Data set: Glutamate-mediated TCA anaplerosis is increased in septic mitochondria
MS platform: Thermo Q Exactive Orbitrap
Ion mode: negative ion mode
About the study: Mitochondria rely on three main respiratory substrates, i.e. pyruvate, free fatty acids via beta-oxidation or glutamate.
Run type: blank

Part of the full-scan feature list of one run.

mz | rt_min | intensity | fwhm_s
105.020 | 0.77 | 1.1e6 | 2
88.004 | 0.77 | 9.5e5 | 2
96.960 | 0.77 | 7.4e5 | 2
102.020 | 0.77 | 3.7e5 | 2
144.031 | 0.77 | 1.9e5 | 2
74.025 | 0.77 | 1.6e5 | 2
139.000 | 0.79 | 2.0e6 | 2
207.010 | 0.79 | 1.8e6 | 9
164.999 | 0.79 | 1.5e6 | 9
192.994 | 0.79 | 8.2e5 | 8
140.995 | 0.79 | 8.0e5 | 3
132.868 | 0.79 | 6.3e5 | 9
256.992 | 0.79 | 5.5e5 | 9
134.865 | 0.79 | 3.6e5 | 9
168.990 | 0.79 | 3.5e5 | 2
193.030 | 0.79 | 3.2e5 | 4
152.979 | 0.79 | 3.1e5 | 6
219.856 | 0.79 | 2.9e5 | 7
96.989 | 0.79 | 2.9e5 | 9
221.853 | 0.79 | 2.8e5 | 7
216.977 | 0.79 | 2.6e5 | 2
118.993 | 0.79 | 2.5e5 | 7
134.866 | 0.79 | 2.4e5 | 9
142.991 | 0.79 | 2.2e5 | 7
235.041 | 0.79 | 2.0e5 | 6
136.863 | 0.79 | 1.8e5 | 9
170.834 | 0.79 | 1.7e5 | 2
196.971 | 0.79 | 1.6e5 | 7
156.956 | 0.79 | 1.5e5 | 2
161.004 | 0.79 | 1.5e5 | 6
221.984 | 0.79 | 1.5e5 | 7
198.979 | 0.79 | 1.3e5 | 2
196.981 | 0.79 | 1.2e5 | 7
121.009 | 0.79 | 1.2e5 | 7
249.020 | 0.79 | 1.2e5 | 9
218.973 | 0.79 | 1.1e5 | 2
150.983 | 0.80 | 2.3e5 | 8
205.840 | 0.82 | 1.8e5 | 7
160.842 | 0.83 | 5.0e5 | 7
122.894 | 0.83 | 1.9e5 | 7
195.811 | 0.84 | 1.2e6 | 6
162.839 | 0.84 | 4.6e5 | 7
207.837 | 0.84 | 1.8e5 | 7
164.836 | 0.84 | 1.3e5 | 7
197.808 | 0.85 | 1.5e6 | 6
199.806 | 0.85 | 7.1e5 | 6
94.993 | 0.85 | 2.2e5 | 34
242.977 | 0.85 | 1.9e5 | 8
271.008 | 0.85 | 1.8e5 | 9
177.845 | 0.85 | 1.6e5 | 7
201.803 | 0.85 | 1.5e5 | 6
179.842 | 0.85 | 1.4e5 | 7
141.868 | 0.85 | 1.2e5 | 7
291.990 | 0.86 | 4.0e5 | 29
140.121 | 0.97 | 1.3e6 | 5
127.002 | 0.99 | 2.3e6 | 9
223.021 | 0.99 | 1.8e6 | 9
305.024 | 0.99 | 8.6e5 | 7
137.004 | 0.99 | 5.5e5 | 35
387.027 | 0.99 | 3.7e5 | 6
291.008 | 0.99 | 3.6e5 | 6
252.125 | 0.99 | 3.3e5 | 10
116.973 | 0.99 | 2.4e5 | 9
139.115 | 0.99 | 2.4e5 | 11
348.143 | 0.99 | 2.3e5 | 7
112.986 | 0.99 | 2.3e5 | 13
261.018 | 0.99 | 2.2e5 | 17
99.009 | 0.99 | 2.1e5 | 2
373.012 | 0.99 | 2.0e5 | 6
242.096 | 0.99 | 1.5e5 | 9
265.134 | 0.99 | 1.5e5 | 9
166.113 | 0.99 | 1.4e5 | 10
127.997 | 0.99 | 1.2e5 | 9
157.012 | 0.99 | 1.1e5 | 10
430.147 | 0.99 | 1.1e5 | 7
266.140 | 1.00 | 1.1e6 | 9
469.031 | 1.00 | 1.1e5 | 6
183.131 | 1.02 | 5.5e5 | 12
185.140 | 1.02 | 2.6e5 | 12
299.007 | 1.07 | 2.8e5 | 13
202.988 | 1.14 | 4.7e5 | 21
152.979 | 1.14 | 1.2e5 | 17
184.137 | 1.23 | 7.7e5 | 2
242.977 | 1.33 | 1.2e5 | 26
196.971 | 1.37 | 1.6e5 | 9
186.100 | 1.38 | 2.4e6 | 2
155.002 | 1.38 | 5.9e5 | 3
172.958 | 1.38 | 3.0e5 | 4
334.970 | 1.38 | 2.1e5 | 3
294.955 | 1.38 | 1.8e5 | 3
154.948 | 1.38 | 1.8e5 | 4
214.982 | 1.38 | 1.7e5 | 7
292.959 | 1.38 | 1.3e5 | 4
94.981 | 1.38 | 1.3e5 | 4
116.044 | 1.39 | 1.4e5 | 4
104.044 | 1.39 | 1.2e5 | 4
222.077 | 1.40 | 2.7e6 | 4
246.122 | 1.40 | 1.5e6 | 4
124.067 | 1.40 | 7.9e5 | 4
185.094 | 1.40 | 7.2e5 | 4
232.106 | 1.40 | 4.2e5 | 4
167.084 | 1.40 | 3.1e5 | 4
278.112 | 1.40 | 3.1e5 | 4
117.050 | 1.40 | 2.9e5 | 4
184.088 | 1.40 | 2.7e5 | 4
249.096 | 1.40 | 2.6e5 | 4
92.043 | 1.40 | 2.1e5 | 4
93.050 | 1.40 | 2.1e5 | 4
168.090 | 1.40 | 1.9e5 | 3
91.037 | 1.40 | 1.9e5 | 4
221.071 | 1.40 | 1.8e5 | 4
373.208 | 1.40 | 1.8e5 | 3
288.091 | 1.40 | 1.6e5 | 4
105.050 | 1.40 | 1.4e5 | 4
274.117 | 1.40 | 1.3e5 | 4
328.125 | 1.40 | 1.3e5 | 4
260.101 | 1.40 | 1.3e5 | 4
73.027 | 1.40 | 1.1e5 | 4
262.117 | 1.41 | 3.3e5 | 4
263.126 | 1.42 | 3.4e5 | 6
184.137 | 1.46 | 4.6e5 | 12
127.015 | 1.57 | 1.3e6 | 45
115.921 | 1.60 | 8.0e5 | 13
112.004 | 1.60 | 1.1e5 | 34
99.926 | 1.61 | 1.9e5 | 13
299.007 | 1.62 | 2.2e5 | 16
100.934 | 1.62 | 1.4e5 | 12
121.030 | 1.63 | 1.2e6 | 256
134.048 | 1.63 | 1.1e6 | 109
130.944 | 1.63 | 1.8e5 | 12
119.035 | 1.63 | 1.7e5 | 17
110.976 | 1.63 | 1.3e5 | 16
127.015 | 1.64 | 1.7e6 | 222
94.030 | 1.64 | 8.5e5 | 100
116.929 | 1.64 | 7.2e5 | 19
291.990 | 1.64 | 4.2e5 | 53
99.009 | 1.64 | 3.5e5 | 88
305.024 | 1.64 | 2.1e5 | 19
263.995 | 1.64 | 1.5e5 | 24
116.973 | 1.64 | 1.4e5 | 21
232.989 | 1.64 | 1.1e5 | 19
185.044 | 1.65 | 2.2e5 | 18
334.970 | 1.68 | 1.3e5 | 15
313.019 | 1.68 | 1.3e5 | 20
294.955 | 1.68 | 1.3e5 | 15
271.008 | 1.69 | 3.1e5 | 21
158.951 | 1.69 | 2.0e5 | 19
256.992 | 1.71 | 1.3e6 | 21
299.003 | 1.71 | 6.8e5 | 19
198.967 | 1.71 | 2.8e5 | 18
273.004 | 1.71 | 1.9e5 | 20
285.024 | 1.71 | 1.3e5 | 41
265.033 | 1.72 | 1.2e5 | 18
154.960 | 1.74 | 1.7e5 | 20
235.041 | 1.74 | 1.5e5 | 24
225.018 | 1.74 | 1.3e5 | 17
216.977 | 1.75 | 5.0e5 | 19
218.973 | 1.75 | 4.9e5 | 19
178.958 | 1.75 | 2.4e5 | 18
102.976 | 1.75 | 1.4e5 | 18
156.956 | 1.76 | 2.0e5 | 19
244.972 | 1.76 | 1.6e5 | 34
163.000 | 1.78 | 1.4e5 | 19
223.021 | 1.79 | 1.9e6 | 30
119.035 | 1.79 | 1.4e5 | 16
214.982 | 1.80 | 2.2e5 | 20
193.030 | 1.80 | 1.2e5 | 24
196.971 | 1.82 | 3.4e5 | 19
284.987 | 1.82 | 1.3e5 | 23
263.036 | 1.83 | 1.3e6 | 32
183.006 | 1.83 | 7.3e5 | 33
209.005 | 1.83 | 2.2e5 | 34
249.020 | 1.83 | 2.0e5 | 32
224.024 | 1.83 | 1.2e5 | 29
142.991 | 1.84 | 3.8e5 | 34
161.004 | 1.85 | 1.1e5 | 38
242.977 | 1.86 | 2.4e5 | 38
118.993 | 1.87 | 1.2e5 | 21
207.010 | 1.88 | 1.1e6 | 40
140.995 | 1.88 | 4.8e5 | 40
166.995 | 1.88 | 4.3e5 | 38
137.004 | 1.88 | 3.3e5 | 40
261.018 | 1.88 | 1.9e5 | 38
182.014 | 1.88 | 1.6e5 | 46
96.989 | 1.88 | 1.3e5 | 36
180.018 | 1.93 | 1.9e5 | 51
132.868 | 1.96 | 3.1e5 | 41
134.865 | 1.96 | 1.8e5 | 43
192.994 | 2.02 | 2.3e5 | 34
94.993 | 2.02 | 1.4e5 | 37
118.993 | 2.07 | 1.1e5 | 23
164.999 | 2.08 | 6.2e5 | 40
99.009 | 2.75 | 2.9e5 | 7
99.009 | 2.90 | 2.7e5 | 9
99.009 | 2.94 | 2.8e5 | 3
148.041 | 3.02 | 8.8e5 | 15
113.025 | 3.37 | 1.6e5 | 7
148.041 | 3.60 | 1.0e6 | 33
134.048 | 3.66 | 7.4e5 | 62
148.041 | 4.36 | 1.1e6 | 51
